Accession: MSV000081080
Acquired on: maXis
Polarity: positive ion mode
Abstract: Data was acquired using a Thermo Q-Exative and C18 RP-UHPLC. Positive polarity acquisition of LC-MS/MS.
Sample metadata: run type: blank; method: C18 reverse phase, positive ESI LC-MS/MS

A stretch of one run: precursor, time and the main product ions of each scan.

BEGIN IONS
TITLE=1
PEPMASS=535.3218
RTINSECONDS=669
148.9788 87
162.9982 162
189.0006 127
205.0078 108
259.2867 97
263.0584 107
265.7964 98
278.1853 110
279.0381 113
290.1008 112
292.2582 112
299.2770 87
301.2008 117
303.0096 100
305.1311 115
313.0682 93
328.9380 103
330.1723 98
340.3090 90
341.0942 90
355.2555 97
357.1169 90
389.0371 87
397.2356 93
487.3174 90
489.3382 90
533.3341 107
535.3270 999
END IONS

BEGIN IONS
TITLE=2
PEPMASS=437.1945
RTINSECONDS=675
44.9850 135
98.9738 240
102.0911 109
123.0422 109
131.0064 117
162.9977 320
163.9980 115
187.0684 111
189.0066 111
198.0941 129
205.0881 113
230.9878 181
246.9003 109
299.1162 107
301.1930 105
303.1231 131
315.1302 111
325.2065 131
326.2116 121
327.2281 135
328.2290 155
337.2144 111
347.2430 105
368.9961 139
393.2174 157
434.3878 189
435.2542 125
437.1909 999
END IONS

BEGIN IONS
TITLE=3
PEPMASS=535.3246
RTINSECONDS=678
145.0262 82
155.0227 85
158.9611 104
162.9960 145
177.0426 82
190.9105 80
210.8991 115
213.0002 93
216.9233 121
217.0082 82
237.9550 91
240.0572 85
255.0851 102
273.9313 82
279.1313 105
283.1021 86
318.8992 88
331.2174 85
341.1496 99
354.9903 105
357.8990 90
359.1826 94
377.1394 86
397.2360 91
411.1802 91
429.3470 121
489.3140 94
535.3213 999
END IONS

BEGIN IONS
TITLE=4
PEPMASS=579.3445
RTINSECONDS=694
133.0616 148
141.0505 112
147.0027 103
155.0321 97
159.0002 114
184.9824 131
185.1095 114
187.1871 106
247.1365 99
248.9650 121
249.0152 112
263.0674 103
273.0033 99
287.1078 95
288.1125 95
294.9451 97
329.2402 110
357.1980 112
372.2434 108
374.2343 142
421.0570 97
441.2197 110
444.1475 118
445.0613 99
445.3004 120
453.2261 97
511.2838 106
579.3490 999
END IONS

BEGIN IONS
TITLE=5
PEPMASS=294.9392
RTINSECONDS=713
90.9789 130
109.0763 72
115.9634 999
117.9590 728
118.9619 93
119.9563 168
123.0488 96
129.0726 93
133.9749 204
135.9709 101
136.0670 79
137.0613 82
148.9625 80
151.9811 90
168.0656 75
170.9930 75
181.0648 80
195.9593 114
207.1000 80
211.9472 140
213.9395 154
229.9544 126
231.1176 76
247.9602 122
250.9777 90
254.2779 82
282.0887 80
293.2078 86
END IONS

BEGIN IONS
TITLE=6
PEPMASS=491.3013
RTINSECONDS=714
90.9743 143
111.0433 123
148.9832 260
158.9674 188
159.9629 110
184.9824 147
185.8879 106
199.0806 133
214.0846 121
228.9684 119
229.8808 106
233.0777 154
241.0561 113
255.0607 121
257.1222 104
272.9430 127
286.1508 110
304.9486 111
309.9471 104
313.0862 119
313.2281 135
318.7869 104
413.8183 107
431.1507 141
446.3783 123
453.1956 115
489.3051 176
491.3038 999
END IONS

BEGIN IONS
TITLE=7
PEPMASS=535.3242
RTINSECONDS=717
90.9775 130
108.0816 132
111.0363 120
116.9900 111
135.0030 107
143.0456 152
146.9161 139
156.9889 132
158.0392 126
163.0016 305
177.0898 137
190.9925 120
224.9181 132
256.0220 128
286.8152 115
295.1639 122
328.0333 113
351.2688 122
371.1668 111
399.0359 166
400.1446 120
401.0757 109
446.2704 122
459.3499 132
465.1241 124
491.2567 130
496.8729 126
535.3222 999
END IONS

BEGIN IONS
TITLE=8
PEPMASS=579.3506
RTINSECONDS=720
132.9816 132
177.0131 124
181.0134 139
188.0315 114
205.0565 120
207.0221 114
217.0779 132
227.0819 116
242.9390 116
245.1875 93
251.0302 99
255.0540 176
273.0760 116
277.1714 97
305.2073 101
313.1735 112
328.2271 135
343.2194 93
347.0047 99
347.1899 118
369.2507 118
373.2316 333
401.1357 93
413.5086 135
415.2082 106
495.3544 91
576.9634 114
579.3478 999
END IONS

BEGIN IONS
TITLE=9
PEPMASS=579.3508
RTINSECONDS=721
104.9795 84
126.0660 101
139.0653 79
155.0623 88
158.9666 71
163.0800 79
190.8995 76
200.0628 73
229.0156 93
240.9790 87
279.0915 75
304.0871 87
311.1124 72
326.9008 101
327.1884 100
327.2332 170
327.3395 90
328.2279 82
331.1848 76
343.2260 126
344.2335 81
373.2316 135
374.2321 75
377.0468 71
404.1600 116
545.3129 75
577.3795 76
579.3508 999
END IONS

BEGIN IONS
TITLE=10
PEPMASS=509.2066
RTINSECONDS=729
135.0000 134
201.9203 127
206.0114 150
207.0256 199
209.0959 123
235.0235 146
238.1454 157
272.9947 113
283.2566 146
324.1180 162
325.2085 148
327.2260 999
328.2297 252
341.2007 127
351.2327 134
354.1522 113
355.2229 120
367.0775 136
373.2343 314
374.2460 273
375.0618 143
381.3402 125
404.7802 118
433.2324 132
461.3134 118
463.3092 134
495.2408 146
507.2259 116
END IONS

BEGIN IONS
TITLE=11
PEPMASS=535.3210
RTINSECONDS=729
82.9526 114
158.0173 163
158.9642 123
163.0004 176
167.0388 163
177.0110 146
178.0307 150
184.8896 108
215.1003 116
231.0541 121
235.0153 114
301.2105 169
302.1250 112
315.1899 125
325.8094 125
327.2140 129
329.0541 110
344.2265 125
354.9869 142
355.2604 112
419.2538 112
425.3571 123
443.0692 112
443.1069 127
445.2185 114
487.2701 129
533.0580 127
535.3223 999
END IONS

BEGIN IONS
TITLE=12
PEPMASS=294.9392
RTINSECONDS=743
84.9434 78
90.9785 156
97.8870 88
115.9638 999
116.9759 90
117.9603 692
118.9596 85
119.9556 358
120.9627 146
125.9589 94
128.0020 94
133.9757 340
135.9698 109
158.9636 189
172.0892 90
185.9643 81
185.9986 80
187.0194 102
211.9482 96
213.9430 112
213.9822 117
214.1015 81
216.0899 102
229.9615 161
242.9645 83
247.9747 73
251.9770 73
254.2864 99
END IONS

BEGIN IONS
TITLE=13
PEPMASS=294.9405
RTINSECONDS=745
90.9765 106
95.0831 146
96.8964 103
98.9641 131
115.9635 999
116.9721 101
117.9595 644
117.9802 101
118.9665 90
119.9545 252
126.0464 91
133.9763 315
135.9722 93
143.9558 106
149.9492 96
150.1319 93
158.9643 183
163.0755 96
177.0855 113
211.9472 169
213.1151 154
217.9823 93
229.9610 90
230.9610 126
231.9530 194
237.1125 143
247.1173 105
293.1234 105
END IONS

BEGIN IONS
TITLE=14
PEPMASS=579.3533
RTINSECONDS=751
90.9759 83
140.0823 110
158.9682 105
164.9181 87
199.0911 99
218.9366 95
276.0478 78
276.9966 140
277.0925 80
284.0920 105
288.0529 101
299.1432 95
307.1176 84
327.2268 123
354.2193 83
373.2410 128
374.2403 84
413.1377 78
416.1494 93
417.4359 86
447.2170 116
476.2177 86
488.3806 89
507.2527 107
530.3347 96
551.0707 78
566.2377 84
579.3510 999
END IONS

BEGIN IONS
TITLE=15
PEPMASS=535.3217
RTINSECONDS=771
90.9775 114
139.0626 118
155.0316 102
158.9750 111
162.9960 91
169.0768 91
176.9681 99
177.0159 99
196.9803 124
203.0256 86
206.9805 96
213.8855 97
218.9886 89
231.0923 91
233.0685 109
259.0943 101
287.0880 89
299.1974 89
301.2103 196
319.1647 106
327.0762 94
342.4241 91
351.1607 128
376.2048 146
401.1314 91
489.1967 94
491.2434 102
535.3221 999
END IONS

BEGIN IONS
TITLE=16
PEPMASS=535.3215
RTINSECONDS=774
90.9738 333
155.0349 374
162.9946 304
179.9026 421
229.0755 392
233.9544 321
256.0604 438
266.9871 310
268.9005 315
285.0674 321
285.1749 327
288.0153 333
297.0457 310
298.9216 333
301.1299 327
301.2080 999
325.2006 374
349.0186 333
350.2341 310
353.2354 310
371.2285 286
409.1841 403
432.8135 315
472.3076 286
478.2494 292
523.2753 386
532.3684 333
533.4193 298
END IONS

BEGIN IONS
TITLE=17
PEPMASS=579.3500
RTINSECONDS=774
91.9797 81
112.0905 71
133.0871 82
155.0720 75
162.9941 159
172.0366 85
174.9956 71
182.2244 75
185.8896 75
243.1034 101
255.0657 68
304.9921 127
315.0621 77
327.2291 157
328.2269 126
329.2264 85
338.0681 77
342.2074 84
373.2256 101
378.2013 111
391.2044 68
399.1240 85
409.1625 105
417.0776 91
443.1560 85
444.1149 101
533.3413 78
579.3480 999
END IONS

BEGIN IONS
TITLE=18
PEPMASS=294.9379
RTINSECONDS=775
59.0560 107
60.0255 100
76.9312 187
90.9760 125
96.1184 91
97.9534 93
112.0734 100
115.8893 110
115.9624 999
116.0593 89
116.9704 189
117.9583 868
118.9633 107
119.9538 254
120.9492 88
125.9696 96
133.9755 232
147.9562 89
158.9620 218
187.9630 98
188.0366 98
191.0142 125
195.0910 115
198.9949 89
211.9421 119
247.9724 98
252.1935 101
254.1385 89
END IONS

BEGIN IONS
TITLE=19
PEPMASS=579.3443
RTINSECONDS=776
107.9636 69
133.0615 60
141.0197 59
158.9625 81
174.9032 68
241.0398 91
242.9261 65
246.0903 64
249.0276 65
260.8854 60
267.1099 71
287.1583 69
297.1031 66
299.2314 68
307.0954 62
347.1966 58
354.9852 65
357.2394 62
367.0986 86
373.2296 63
393.1561 71
408.9082 60
441.1401 66
445.0569 69
479.2138 69
505.1797 84
566.1123 68
579.3470 999
END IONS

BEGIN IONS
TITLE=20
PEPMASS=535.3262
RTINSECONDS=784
90.9767 190
123.0799 128
146.9168 128
162.9941 174
184.9809 187
196.9851 104
207.0946 117
223.2171 97
227.1249 102
230.9897 155
235.0270 142
246.8944 122
255.0573 106
258.9325 140
260.1399 102
262.8818 93
303.1496 104
309.0480 93
315.2011 95
317.1595 93
352.3109 135
369.1341 102
399.1475 108
407.1642 115
409.1763 93
468.2659 128
533.5135 93
535.3252 999
END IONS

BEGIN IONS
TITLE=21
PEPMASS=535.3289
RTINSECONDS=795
90.9740 200
132.9844 134
163.0014 125
163.9928 123
178.9976 129
184.0732 136
202.0474 129
220.0618 136
233.0073 159
237.0239 129
250.9084 145
270.9588 152
271.1172 148
284.2699 129
300.2000 127
301.2127 191
322.0705 134
325.0994 127
325.2129 150
329.2338 148
344.2413 134
345.2046 127
393.0910 145
418.2693 125
463.0187 134
489.3172 193
495.2408 141
535.3259 999
END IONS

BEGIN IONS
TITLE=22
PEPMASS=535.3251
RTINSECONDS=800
90.9797 82
101.0712 105
118.9682 79
137.0915 107
144.0249 90
175.0065 97
176.8893 78
190.8777 82
190.8969 86
221.0035 91
233.0800 85
241.0440 85
250.9524 103
255.0501 83
255.0821 93
288.1812 91
301.0616 96
301.2115 165
315.1581 98
332.9967 87
339.1993 78
369.1791 82
371.1871 83
387.8037 86
401.1486 79
411.1886 97
533.3359 89
535.3237 999
END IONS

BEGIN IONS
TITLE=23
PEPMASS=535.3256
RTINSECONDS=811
107.9599 132
151.0021 112
156.0317 119
158.9642 138
162.9968 389
167.1825 110
187.0680 108
191.0258 100
196.0230 115
199.0601 121
233.0312 132
255.1167 106
265.0484 104
268.9464 106
283.0976 117
286.7888 102
289.7975 102
312.1546 130
324.0101 106
327.1677 132
328.1383 102
354.3313 104
383.9801 104
399.1657 110
441.8058 104
532.3941 106
533.3097 126
535.3214 999
END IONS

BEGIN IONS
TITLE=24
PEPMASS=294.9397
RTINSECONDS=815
76.9321 122
90.9769 193
99.9492 95
115.9638 999
116.9741 103
117.9599 498
118.9550 78
119.9553 180
125.9635 83
127.9975 111
132.9453 108
133.9723 175
135.9279 95
135.9712 85
143.9582 80
148.9549 103
153.9408 96
155.9822 73
158.9619 271
161.0252 95
170.1129 83
211.9484 101
229.9541 181
247.9706 87
248.9787 75
249.0445 87
249.9664 160
254.2849 87
END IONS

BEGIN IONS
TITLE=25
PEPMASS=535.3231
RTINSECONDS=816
117.0678 112
155.0323 113
158.9633 105
163.0294 125
169.1601 93
172.0031 87
182.0881 92
184.8859 87
202.9586 93
224.2694 121
232.9099 107
235.0174 89
255.0600 105
268.0608 92
271.1181 90
295.0078 89
301.2055 103
315.1829 153
341.2124 90
351.2737 97
397.1057 107
400.1738 97
425.6893 95
449.2671 107
450.2072 97
465.3486 95
533.3498 93
535.3263 999
END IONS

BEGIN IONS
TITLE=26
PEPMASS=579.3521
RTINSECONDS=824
90.9761 99
140.0473 89
148.9793 106
149.0182 86
186.7748 107
216.0591 79
217.0029 89
220.9967 103
233.0773 114
253.0451 74
254.0612 76
255.0603 104
274.9694 89
278.0702 109
315.2076 81
324.3081 76
325.2252 79
327.2269 111
330.8524 73
343.2264 73
345.2346 150
347.1098 96
443.1387 88
445.1310 74
453.2245 103
462.7840 91
463.9732 83
579.3475 999
END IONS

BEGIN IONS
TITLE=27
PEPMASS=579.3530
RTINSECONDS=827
90.9791 160
146.9122 153
158.9633 150
178.0817 155
183.1148 137
193.0073 121
219.0610 132
227.0922 123
245.1109 128
252.0914 123
271.0447 119
297.1021 128
325.0860 123
327.2258 315
330.6654 123
343.2193 237
345.0358 150
345.1170 121
354.9843 110
355.1828 110
365.2110 132
373.2353 258
408.1882 176
429.1882 125
443.1752 123
536.2773 119
577.3298 119
579.3489 999
END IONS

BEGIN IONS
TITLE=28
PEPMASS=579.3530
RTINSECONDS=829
104.9918 106
130.1317 130
162.9988 128
163.9189 126
179.9963 110
184.9967 120
199.1473 140
205.0384 130
228.0249 102
232.9829 122
233.9154 118
248.9911 130
255.0611 112
273.0629 106
278.1890 130
298.9715 104
307.0585 112
324.0856 126
327.2269 173
343.2184 112
350.0748 142
353.2585 108
373.2344 106
378.2137 106
407.1913 112
536.3951 120
577.2966 116
579.3523 999
END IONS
